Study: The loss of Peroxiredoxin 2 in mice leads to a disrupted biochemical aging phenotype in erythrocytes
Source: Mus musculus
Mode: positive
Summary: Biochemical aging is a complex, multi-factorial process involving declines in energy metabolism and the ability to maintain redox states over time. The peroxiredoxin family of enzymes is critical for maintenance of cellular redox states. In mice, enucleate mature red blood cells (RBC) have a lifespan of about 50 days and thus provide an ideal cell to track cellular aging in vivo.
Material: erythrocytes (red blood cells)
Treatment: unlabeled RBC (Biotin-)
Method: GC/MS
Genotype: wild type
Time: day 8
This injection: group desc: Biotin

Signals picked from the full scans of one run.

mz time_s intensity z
152.6 644 7.3e4 -
227.4 644 7.1e4 -
330.4 644 6.7e4 -
83.1 644 6.6e4 -
196.4 644 6.6e4 -
67.2 644 6.5e4 -
301.3 644 6.5e4 -
328.2 644 6.2e4 -
188.1 644 6.2e4 -
146.3 645 2.8e5 -
155.2 645 2.0e5 -
140.0 645 1.8e5 -
186.2 645 1.6e5 -
216.2 645 1.5e5 -
153.5 645 1.5e5 -
112.1 645 1.4e5 -
191.1 645 1.3e5 -
71.3 645 1.2e5 -
145.2 645 1.2e5 -
126.1 645 1.2e5 -
142.2 645 1.2e5 -
314.9 645 1.0e5 -
84.1 645 8.9e4 -
187.2 645 7.8e4 -
215.1 645 7.5e4 -
70.2 645 7.3e4 -
199.2 645 6.3e4 -
144.1 645 6.1e4 -
72.4 646 7.5e4 -
281.0 647 9.2e4 -
204.5 647 8.2e4 -
146.5 648 1.2e5 -
73.9 648 7.2e4 -
55.1 648 6.4e4 -
75.1 648 1.7e5 -
129.1 648 7.6e4 -
117.0 648 9.2e4 -
209.1 648 9.9e4 -
281.0 649 8.8e4 -
218.2 650 2.8e5 1
206.6 650 1.7e5 -
146.6 652 1.4e5 -
72.7 652 1.6e5 -
147.4 652 1.2e5 -
96.0 652 6.7e4 -
299.3 653 7.6e4 -
191.1 654 7.1e4 -
69.0 655 7.8e4 -
206.4 655 7.9e4 -
147.4 656 1.5e5 -
69.0 657 6.3e4 -
74.2 657 6.3e4 -
299.1 657 6.3e4 -
209.1 658 9.9e4 -
148.2 658 8.8e4 -
216.9 658 7.1e4 1
205.3 658 9.0e4 -
217.3 658 6.5e4 -
149.1 658 9.8e4 1
131.1 659 6.2e4 -
204.1 660 7.3e4 -
191.2 661 8.1e4 -
135.2 662 8.0e4 -
86.1 663 1.2e5 -
72.8 663 2.5e5 -
191.1 664 1.1e5 1
76.9 664 9.4e4 -
206.2 664 6.1e4 -
208.2 666 1.3e5 -
166.3 666 7.1e4 -
281.2 667 1.1e5 -
217.3 667 1.6e5 -
72.1 669 7.8e4 -
299.2 669 7.5e4 -
209.1 669 6.2e4 -
190.7 670 6.7e4 -
77.1 670 8.7e4 -
72.7 671 1.6e5 -
96.0 672 6.9e4 -
281.1 672 8.1e4 -
76.9 674 6.7e4 -
146.6 674 8.9e4 -
206.5 675 1.6e5 -
299.2 676 8.0e4 -
192.9 676 7.7e4 -
209.1 677 7.7e4 -
149.2 678 1.0e5 1
280.8 678 6.3e4 -
72.5 679 1.1e5 -
86.2 679 9.7e4 -
191.1 679 8.5e4 -
73.7 680 7.1e4 -
96.1 680 8.4e4 -
281.1 681 1.0e5 -
56.3 682 9.2e4 -
98.1 682 7.5e4 -
311.8 682 7.1e4 -
105.0 682 6.6e4 -
69.0 682 2.6e5 -
116.0 682 1.9e5 -
57.2 682 1.8e5 -
312.4 682 1.6e5 -
128.2 682 1.5e5 -
133.2 682 1.5e5 -
201.1 682 1.1e5 1
71.1 682 1.1e5 -
115.1 682 1.0e5 -
67.1 682 1.0e5 -
97.1 682 9.3e4 -
269.3 682 8.7e4 -
61.1 682 7.8e4 -
81.2 682 7.4e4 -
74.4 682 2.5e5 -
72.0 682 1.7e5 -
69.3 682 1.5e5 -
299.2 682 1.1e5 -
59.2 682 9.3e4 -
83.1 682 9.2e4 -
54.4 682 7.8e4 -
142.9 682 6.3e4 -
86.0 683 8.8e4 -
206.5 684 2.0e5 -
148.1 684 7.0e4 -
132.7 685 8.3e4 -
72.2 685 6.8e4 -
206.0 685 6.2e4 -
133.1 685 8.2e4 -
95.9 686 6.7e4 -
146.8 686 1.8e5 -
299.2 687 7.9e4 -
283.1 688 6.3e4 -
221.2 688 7.4e4 -
209.1 690 9.0e4 -
282.1 691 6.9e4 -
146.7 691 1.2e5 -
96.1 691 8.4e4 -
280.5 691 6.1e4 -
95.2 692 6.2e4 -
188.8 693 9.2e4 -
215.1 693 7.3e4 -
55.2 693 7.1e4 -
291.3 693 2.8e5 1
221.1 693 2.2e5 -
131.1 693 2.0e5 -
304.1 693 1.8e5 -
215.6 693 1.7e5 -
433.2 693 1.4e5 -
367.3 693 1.0e5 -
103.1 693 2.5e5 -
220.2 693 1.2e5 -
143.1 693 1.1e5 -
203.1 693 1.0e5 -
290.8 693 1.0e5 -
132.2 693 7.7e4 -
222.2 693 7.4e4 -
59.1 693 7.3e4 -
145.2 693 7.2e4 -
188.3 693 6.8e4 -
190.6 693 1.5e5 -
69.1 693 8.2e4 -
303.1 693 7.0e4 -
281.4 694 7.1e4 -
146.3 695 7.8e4 -
149.2 697 8.3e4 -
70.1 697 1.2e5 -
272.4 697 8.3e4 -
56.0 697 7.8e4 -
77.4 697 6.6e4 -
71.1 698 2.2e5 -
65.1 698 1.7e5 -
78.1 698 1.5e5 -
69.1 698 1.3e5 -
89.3 698 1.3e5 -
106.0 698 1.2e5 -
56.2 698 1.1e5 -
119.2 698 1.1e5 -
76.9 698 1.1e5 -
79.0 698 1.0e5 -
85.2 698 1.0e5 -
117.1 698 9.8e4 -
103.0 698 9.4e4 -
148.1 698 7.7e4 -
58.1 698 6.4e4 -
134.2 698 9.9e4 -
299.2 698 9.9e4 -
281.3 698 7.7e4 -
206.1 699 6.5e4 -
298.8 699 9.3e4 -
208.3 700 9.7e4 -
206.6 700 1.5e5 -
96.1 700 6.1e4 -
299.5 702 9.5e4 -
191.2 702 8.3e4 -
148.1 703 8.0e4 -
193.1 703 7.5e4 1
74.1 704 6.6e4 -
208.1 705 1.9e5 -
206.1 705 1.1e5 -
281.1 705 1.2e5 -
148.2 705 7.1e4 -
209.1 706 7.8e4 -
190.9 706 7.1e4 -
205.3 707 6.9e4 -
76.8 707 6.5e4 -
281.4 708 6.2e4 -
209.1 709 8.0e4 -
193.2 709 7.2e4 -
327.3 710 1.1e5 -
205.8 711 6.1e4 -
146.4 711 8.6e4 -
72.1 711 6.4e4 -
210.9 712 6.5e4 -
133.2 712 9.4e4 -
206.7 713 2.7e5 -
148.0 713 1.1e5 -
69.2 714 6.4e4 -
298.8 715 1.2e5 -
86.1 715 7.1e4 -
281.3 715 8.2e4 -
72.4 715 9.7e4 -
129.2 715 6.5e4 -
387.2 716 1.5e5 -
225.2 716 1.3e5 1
133.1 716 9.5e4 -
212.1 716 9.5e4 1
217.2 716 8.7e4 -
285.0 716 7.5e4 -
191.1 716 7.2e4 -
296.6 716 7.0e4 -
149.2 716 6.3e4 -
297.2 716 2.8e5 1
210.6 716 9.9e4 -
369.1 716 9.2e4 1
315.5 716 8.3e4 1
135.2 716 6.4e4 -
315.0 716 6.4e4 -
193.1 716 1.0e5 -
209.1 716 9.5e4 -
96.0 718 7.7e4 -
57.1 718 6.1e4 -
56.1 718 9.3e4 -
149.1 720 7.6e4 -
226.9 721 2.1e5 -
342.2 721 1.7e5 1
133.0 721 1.3e5 -
191.2 721 1.1e5 -
221.1 721 7.5e4 -
343.3 721 6.7e4 -
210.3 721 6.6e4 -
299.2 721 2.7e5 -
211.1 721 1.8e5 1
315.2 721 1.2e5 1
300.1 721 9.5e4 -
243.2 721 8.4e4 -
227.3 721 7.8e4 -
228.1 721 7.4e4 -
148.2 722 1.1e5 -
301.1 722 6.8e4 -
149.2 723 7.0e4 -
67.0 723 1.3e5 -
54.0 723 9.7e4 -
86.3 723 6.2e4 -
202.2 724 1.2e5 -
340.3 724 1.2e5 -
116.2 724 1.1e5 -
81.2 724 8.2e4 -
117.9 724 7.0e4 -
97.1 724 6.9e4 -
341.1 724 6.6e4 -
129.1 724 2.7e5 -
339.4 724 1.9e5 -
128.7 724 1.4e5 -
69.1 724 1.2e5 -
68.1 724 1.1e5 -
131.2 724 1.1e5 -
83.2 724 1.1e5 -
82.2 724 9.5e4 -
57.1 724 8.4e4 -
110.1 724 7.7e4 -
79.2 724 7.6e4 -
56.1 724 7.3e4 -
76.0 724 7.2e4 -
130.2 724 7.1e4 -
84.1 724 7.1e4 -
118.2 724 6.5e4 -
91.0 724 6.2e4 -
145.1 724 1.4e5 -
74.1 724 1.3e5 -
95.9 724 1.1e5 -
95.1 724 1.1e5 -
54.1 724 9.5e4 -
132.2 724 8.3e4 -
59.1 724 6.3e4 -
206.0 725 8.5e4 -
130.8 725 7.6e4 -
93.1 725 7.2e4 -
77.1 725 9.8e4 -
96.0 726 1.1e5 -
74.4 726 6.7e4 -
216.9 726 6.1e4 -
192.4 727 7.0e4 -
217.2 729 1.5e5 -
340.2 729 1.3e5 -
315.1 729 1.0e5 1
297.2 729 7.4e4 -
204.1 729 6.4e4 -
57.1 730 2.1e5 -
72.2 730 2.0e5 -
116.0 730 1.9e5 -
69.1 730 1.9e5 -
133.1 730 1.4e5 -
299.2 730 1.3e5 1
71.2 730 1.1e5 -
97.1 730 8.8e4 -
83.0 730 8.3e4 -
67.1 730 8.0e4 -
201.2 730 7.9e4 -
95.1 730 7.3e4 -
98.1 730 7.3e4 -
88.8 730 6.2e4 -
54.1 730 6.1e4 -
56.0 730 8.7e4 -
81.1 730 8.6e4 -
83.2 730 8.1e4 -
149.2 730 8.4e4 -
86.2 732 1.4e5 -
172.2 732 2.7e5 -
160.1 732 2.6e5 -
145.1 732 2.1e5 -
86.0 732 2.1e5 -
214.3 732 1.8e5 -
142.1 732 1.8e5 -
143.2 732 1.6e5 -
130.2 732 1.3e5 -
59.1 732 1.3e5 1
146.2 732 1.0e5 -
173.2 732 7.6e4 -
186.2 732 7.0e4 -
200.2 732 6.8e4 -
206.6 732 1.6e5 -
115.2 732 1.5e5 -
72.1 732 1.5e5 -
170.2 732 1.4e5 -
209.1 732 1.1e5 -
155.1 732 7.6e4 -
100.2 732 7.3e4 -
161.1 732 7.0e4 -
128.2 732 7.0e4 -
131.2 732 6.1e4 -
116.6 733 8.2e4 -
147.3 733 2.0e5 -
149.3 733 8.2e4 -
191.1 735 8.8e4 -
281.2 735 1.3e5 -
280.9 735 1.2e5 -
341.3 736 6.6e4 -
133.1 737 7.9e4 -
69.1 737 6.1e4 -
206.4 738 1.4e5 -
116.9 740 9.1e4 -
341.1 740 6.1e4 -
191.1 742 1.1e5 -
146.4 742 9.7e4 -
129.2 743 7.6e4 -
341.1 744 7.6e4 -
72.4 745 1.3e5 -
89.3 745 1.0e5 -
79.2 745 7.6e4 -
130.9 745 7.2e4 -
300.3 745 7.0e4 -
133.2 745 2.7e5 -
71.1 745 2.3e5 -
105.1 745 2.3e5 -
104.2 745 2.0e5 -
303.3 745 1.9e5 -
119.1 745 1.2e5 -
69.0 745 1.1e5 -
78.2 745 1.1e5 -
65.1 745 1.1e5 -
70.0 745 8.7e4 -
79.0 745 8.2e4 -
85.1 745 8.2e4 -
56.0 745 7.6e4 -
103.1 745 7.0e4 -
117.2 745 6.7e4 -
145.3 745 6.4e4 -
145.9 745 6.3e4 -
89.9 745 9.3e4 -
77.1 745 7.8e4 -
106.0 745 6.3e4 -
282.2 746 7.6e4 -
146.8 746 2.5e5 -
209.2 747 8.6e4 -
72.7 747 2.0e5 -
341.0 748 6.9e4 -
221.2 749 8.0e4 -
76.2 749 7.6e4 -
206.6 750 2.1e5 -
74.1 750 9.1e4 -
74.6 750 1.0e5 -
